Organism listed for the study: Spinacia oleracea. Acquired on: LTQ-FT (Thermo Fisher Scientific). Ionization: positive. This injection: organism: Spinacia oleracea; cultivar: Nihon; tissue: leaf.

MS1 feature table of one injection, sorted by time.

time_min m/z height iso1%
21.97 969.431 1.3e5 23
21.97 837.248 7.8e4 33
21.97 969.932 7.2e4 -
21.97 968.931 6.6e4 -
21.97 691.044 3.7e4 -
21.97 789.762 3.0e4 -
22.00 671.182 1.1e7 24
22.00 1341.365 3.1e5 58
22.00 969.182 1.3e5 101
22.00 614.264 3.4e4 -
22.00 1358.390 3.1e4 72
22.02 691.069 3.2e4 -
22.05 958.429 8.8e4 130
22.05 958.178 6.7e4 174
22.05 1319.416 5.6e4 67
22.05 593.246 5.3e4 23
22.05 614.284 3.0e4 -
22.08 649.235 5.4e5 26
22.08 666.263 9.7e4 30
22.08 295.093 8.9e4 13
22.08 473.203 3.9e4 -
22.08 943.322 3.9e4 -
22.11 937.170 9.2e4 -
22.11 936.918 7.0e4 88
22.11 937.669 4.1e4 -
22.11 936.666 3.7e4 -
22.18 926.166 1.2e5 104
22.18 926.917 6.7e4 -
22.21 926.416 1.4e5 12
22.21 610.285 9.0e4 23
22.21 925.917 5.3e4 -
22.21 1118.727 4.3e4 71
22.24 949.262 5.1e5 43
22.34 979.273 3.2e5 43
22.34 481.317 1.4e5 26
22.34 681.261 1.1e5 26
22.34 1009.286 6.2e4 47
22.34 445.295 5.4e4 34
22.34 519.208 4.3e4 -
22.34 463.306 4.1e4 -
22.34 698.288 3.9e4 28
22.48 949.261 1.1e6 42
22.48 919.254 3.7e4 42
22.51 841.352 3.8e4 -
22.58 757.184 1.2e5 34
22.58 540.613 3.4e4 71
22.61 1069.343 6.2e4 48
22.67 979.270 2.6e6 41
22.67 996.301 3.9e4 65
22.74 415.217 1.0e5 44
22.74 1281.580 4.0e4 57
22.74 1141.272 3.3e4 56
22.80 841.352 2.4e5 40
22.86 495.113 2.7e6 20
22.86 989.222 2.3e5 56
22.86 333.061 4.4e4 -
22.89 691.040 3.0e4 -
22.92 1297.314 1.1e5 57
22.95 803.204 1.5e6 35
22.95 252.087 1.5e5 8
22.95 455.192 5.0e4 -
23.01 457.208 1.4e5 24
23.01 965.260 6.2e4 45
23.01 492.245 3.1e4 -
23.15 833.213 3.2e6 29
23.15 1227.026 3.1e4 21
23.19 833.185 1.1e5 57
23.25 839.337 6.5e4 33
23.32 677.136 5.4e4 31
23.36 1281.578 5.4e5 67
23.36 1298.606 5.3e4 48
23.36 1135.521 4.5e4 56
23.36 1119.526 3.8e4 45
23.36 1283.085 3.4e4 -
23.39 589.193 3.5e5 30
23.39 235.181 1.4e5 19
23.39 695.366 7.1e4 44
23.39 827.409 5.5e4 43
23.39 581.115 4.7e4 29
23.39 519.333 4.1e4 39
23.39 1216.059 4.1e4 -
23.43 1149.536 1.8e5 53
23.43 979.274 8.7e4 47
23.43 1083.358 7.0e4 64
23.43 841.424 3.2e4 44
23.53 540.948 3.4e4 -
23.56 609.219 9.4e4 35
23.56 622.214 4.5e4 31
23.59 811.420 8.6e4 10
23.59 841.353 5.3e4 44
23.71 609.282 2.7e5 -
23.71 509.130 8.0e4 22
23.74 235.181 1.4e5 15
23.77 592.204 1.0e5 28
23.77 448.218 5.2e4 14
23.80 431.192 1.5e5 18
23.80 695.294 4.1e4 40
23.83 721.283 3.0e4 45
23.86 473.202 1.2e5 24
23.86 490.229 4.7e4 25
23.89 1251.568 6.6e4 69
23.89 763.293 6.0e4 39
23.92 291.098 5.1e5 12
23.92 581.189 1.3e5 26
23.92 308.124 4.0e4 18
23.92 899.374 3.9e4 55
23.95 1119.526 3.0e4 68
23.98 833.216 3.9e4 41
24.01 817.219 2.0e6 36
24.10 540.614 3.9e4 12
24.16 668.368 3.3e4 -
24.20 847.229 5.8e6 32
24.20 235.181 1.4e5 16
24.20 609.220 3.1e4 32
24.27 509.130 5.8e5 21
24.27 817.221 4.7e5 37
24.27 375.156 4.6e4 13
24.30 235.181 1.4e5 -
24.36 509.094 6.5e4 26
24.36 693.278 4.5e4 36
24.40 677.283 5.9e4 38
24.43 592.204 5.7e4 23
24.43 979.449 3.7e4 50
24.60 1353.267 7.0e4 61
24.63 1015.201 1.5e5 42
24.63 485.109 9.3e4 26
24.63 1370.294 4.5e4 72
24.67 694.163 1.7e5 33
24.67 1032.228 1.2e5 48
24.67 677.136 1.0e5 27
24.67 823.174 9.6e4 41
24.67 655.152 5.3e4 -
24.67 1161.238 3.7e4 55
24.70 947.346 3.5e4 55
24.74 847.231 1.6e5 38
24.77 607.203 3.9e4 -
24.77 979.951 3.5e4 -
24.81 597.240 7.8e4 25
24.81 614.267 3.0e4 -
24.87 540.613 3.2e4 13
24.90 509.130 1.2e5 25
24.90 913.480 3.0e4 -
25.00 691.052 4.3e4 -
25.00 552.846 3.4e4 -
25.00 789.770 3.3e4 -
25.03 1045.212 1.3e6 47
25.03 235.181 1.3e5 -
25.03 526.116 4.2e4 13
25.03 614.250 3.5e4 -
25.06 523.108 9.2e6 19
25.06 1045.162 7.4e4 45
25.08 552.835 3.6e4 -
25.08 789.751 3.1e4 -
25.11 691.034 4.1e4 -
25.11 614.258 4.0e4 -
25.11 523.081 3.7e4 44
25.14 1131.387 3.4e4 -
25.19 679.299 2.1e5 35
25.19 677.283 3.3e4 -
25.22 692.367 3.7e4 54
25.35 540.948 2.9e4 -
25.53 679.298 2.5e6 34
25.53 1357.594 3.8e4 81
25.66 1133.505 3.4e4 64
25.69 523.146 7.2e4 22
25.69 540.613 4.4e4 -
25.74 507.114 6.5e5 21
25.74 1013.223 5.0e4 45
25.74 1147.485 3.7e4 66
25.77 235.181 1.3e5 -
25.82 572.265 3.7e4 -
25.84 235.180 1.4e5 9
25.87 691.035 3.3e4 -
25.87 614.256 3.0e4 -
25.90 537.124 5.3e6 22
25.90 235.181 1.5e5 18
25.90 1073.190 8.0e4 55
25.93 1073.242 1.3e6 49
25.93 552.849 3.5e4 -
25.93 789.776 3.5e4 -
25.96 1145.403 5.6e4 66
26.05 572.265 1.1e5 25
26.05 659.273 3.4e4 32
26.08 677.283 3.3e5 36
26.08 693.278 3.4e4 33
26.14 595.131 5.3e4 22
26.22 762.349 5.6e4 42
26.25 407.219 9.4e4 38
26.33 811.920 3.6e4 16
26.45 1397.626 9.1e4 69
26.54 765.299 1.4e5 43
26.54 1118.727 4.9e4 -
26.54 377.217 3.6e4 -
26.57 1265.583 4.7e4 56
26.66 1119.729 3.5e4 -
26.69 609.146 5.7e4 30
26.81 1263.568 3.1e4 59
26.94 1265.582 8.0e5 68
26.94 1266.086 1.7e5 40
26.94 235.181 1.5e5 -
26.94 1282.611 7.1e4 52
26.94 1119.526 4.7e4 61
26.94 1103.530 4.4e4 57
26.94 812.416 4.0e4 23
26.94 1283.590 3.6e4 65
26.94 503.338 3.3e4 36
26.94 680.374 3.2e4 26
27.02 653.136 4.1e4 26
27.09 1133.542 3.7e5 55
27.09 679.370 8.4e4 -
27.09 825.429 6.8e4 35
27.09 987.481 3.4e4 45
27.12 1150.567 6.8e4 40
27.12 807.347 5.9e4 42
27.28 1367.616 9.8e4 77
27.37 350.117 3.1e4 -
27.43 1235.574 9.6e4 66
27.43 932.639 5.4e4 -
27.43 932.782 5.1e4 -
27.47 932.353 4.2e4 -
27.47 932.925 3.7e4 -
27.47 1087.578 3.4e4 75
27.47 1087.912 3.1e4 -
27.50 932.497 7.0e4 -
27.61 521.093 4.2e6 19
27.61 1041.181 6.2e5 49
27.63 521.082 1.2e5 34
27.63 1041.130 3.9e4 55
27.63 614.287 3.1e4 -
27.66 614.261 3.4e4 -
27.66 691.041 3.4e4 -
27.66 552.837 2.9e4 -
27.89 1235.573 2.7e5 62
27.89 1252.600 4.1e4 74
27.89 679.370 3.4e4 -
27.89 1103.531 3.2e4 76
27.95 1439.638 5.1e4 65
27.98 616.291 3.2e4 38
28.04 235.181 1.5e5 18
28.06 600.296 3.3e4 32
28.09 1103.530 1.2e5 56
28.09 679.370 4.3e4 38
28.09 1120.558 3.1e4 57
28.24 235.181 1.5e5 15
28.27 1307.594 1.1e5 68
28.33 235.181 1.3e5 -
28.44 505.098 6.4e5 21
28.44 1009.191 5.5e4 62
28.49 1039.203 7.6e4 56
28.54 535.108 2.3e6 22
28.54 1069.211 4.1e5 51
28.57 1143.387 3.6e4 64
28.63 593.115 6.1e4 31
28.79 540.948 3.8e4 -
28.79 1123.682 3.0e4 -
28.97 807.792 1.1e5 123
28.97 969.151 5.8e4 32
28.97 969.551 5.4e4 -
28.97 969.752 4.6e4 -
29.00 600.296 2.0e5 26
29.00 1409.626 1.7e5 71
29.00 807.959 1.4e5 73
29.00 969.351 5.8e4 -
29.03 807.624 4.3e4 81
29.09 1307.594 4.0e5 70
29.09 1308.097 6.9e4 -
29.09 1145.541 4.6e4 60
29.09 1175.551 4.0e4 55
29.13 235.181 1.6e5 -
29.13 1324.622 5.5e4 66
29.20 844.143 5.6e4 152
29.20 844.644 5.1e4 -
29.23 844.310 7.4e4 10
29.32 844.810 3.3e4 -
29.35 1175.551 4.7e4 56
29.53 235.181 1.5e5 15
29.56 607.131 3.3e4 27
29.62 811.920 4.4e4 -
29.65 811.419 1.1e5 -
29.88 669.146 1.4e5 35
30.17 699.157 5.5e5 33
30.35 1277.583 3.9e4 65
30.38 235.181 1.5e5 -
30.46 347.077 3.3e4 -
30.81 699.157 3.0e4 35
30.84 683.162 3.8e4 35
30.99 810.416 2.9e5 81
31.17 713.172 1.7e5 38
31.17 235.181 1.5e5 16
31.28 992.957 1.3e5 12
31.28 992.556 3.8e4 -
31.31 993.157 1.2e5 -
31.31 993.358 1.0e5 -
31.31 992.757 9.7e4 38
31.34 993.559 5.5e4 -
31.37 645.293 1.9e5 37
31.51 683.162 7.6e4 29
31.69 235.181 1.4e5 -
31.72 731.294 6.5e4 39
32.17 803.461 3.5e4 -
32.20 1004.075 1.6e5 89
32.20 1004.827 8.7e4 -
32.20 1003.825 6.3e4 -
32.20 803.662 4.5e4 -
32.24 1004.325 1.8e5 11
32.24 803.862 3.1e4 -
32.40 667.131 6.3e4 38
32.58 609.282 3.5e5 -
32.76 697.141 2.8e5 34
32.87 522.356 3.8e4 30
33.05 649.344 1.5e5 34
33.05 666.371 5.7e4 35
33.05 631.334 3.2e4 34
33.08 316.285 4.8e4 -
33.08 377.042 3.8e4 -
33.14 811.920 3.6e4 -
33.23 235.181 1.5e5 16
33.50 540.948 6.2e4 -
33.65 649.344 8.7e4 35
33.65 380.033 7.0e4 -
33.65 666.371 4.0e4 28
33.84 711.157 6.4e4 31
34.20 681.146 1.1e5 33
34.29 913.481 6.2e4 41
34.32 235.181 1.5e5 17
34.38 1276.925 3.3e4 104
34.41 781.439 3.2e4 51
34.71 825.392 8.9e4 45
34.81 235.181 1.5e5 -
35.15 376.038 2.4e5 -
35.48 1123.682 6.6e4 -
35.57 610.285 1.3e5 -
35.69 235.181 1.5e5 -
35.88 439.358 3.6e4 38
35.88 914.513 3.2e4 50
35.88 897.487 3.1e4 51
36.03 1092.321 9.4e4 72
36.03 1091.820 3.4e4 -
36.07 1092.070 8.3e4 135
36.26 809.397 2.2e5 -
36.26 1285.653 3.6e4 64
36.30 677.375 1.4e6 31
36.30 694.402 2.7e5 34
36.30 659.366 1.9e5 38
36.30 515.323 7.5e4 31
36.30 497.312 7.2e4 32
36.30 1353.747 6.6e4 76
36.30 1370.775 3.4e4 90
36.30 353.269 3.3e4 -
36.33 235.181 1.6e5 -
36.44 823.377 1.7e5 41
36.44 826.424 3.4e4 -
36.47 1232.361 7.0e4 251
36.61 762.213 4.6e4 37
36.73 781.439 3.3e4 37
36.85 504.318 6.9e4 27
36.88 487.291 1.2e5 26
36.88 469.280 1.1e5 22
36.95 694.402 3.5e5 34
36.95 235.181 1.4e5 12
36.95 691.059 3.1e4 -
36.98 677.375 1.5e6 34
36.98 515.322 1.8e5 29
36.98 1353.746 1.7e5 75
36.98 659.366 9.0e4 36
36.98 1370.774 5.6e4 83
36.98 353.269 5.4e4 30
36.98 1285.652 4.3e4 69
36.98 614.271 3.1e4 -
37.00 253.086 2.0e6 14
37.00 929.455 7.4e4 56
37.00 691.044 3.7e4 -
37.00 614.261 3.4e4 -
37.00 552.838 2.9e4 -
37.03 505.165 1.8e5 33
37.06 614.290 3.0e4 -
37.06 691.073 3.0e4 -
37.06 789.789 2.9e4 -
37.40 476.278 9.6e4 27
37.43 504.318 4.4e4 28
37.45 487.291 1.0e5 27
37.48 379.039 3.6e4 -
37.76 235.181 1.5e5 16
37.79 807.382 5.1e4 51
38.02 476.278 6.9e5 21
38.40 679.391 7.4e4 32
38.58 235.181 1.5e5 16
39.04 518.325 1.4e5 25
39.16 696.418 3.3e4 42
39.19 679.392 8.1e4 33
39.34 540.613 7.9e4 -
39.75 518.325 5.8e5 24
39.75 1102.824 4.3e4 34
39.78 1102.573 4.2e4 83
39.81 478.294 1.9e5 21
39.95 599.411 8.4e4 46
40.01 655.391 2.4e5 32
40.01 235.181 1.5e5 16
40.01 672.418 7.5e4 37
40.01 637.381 4.1e4 30
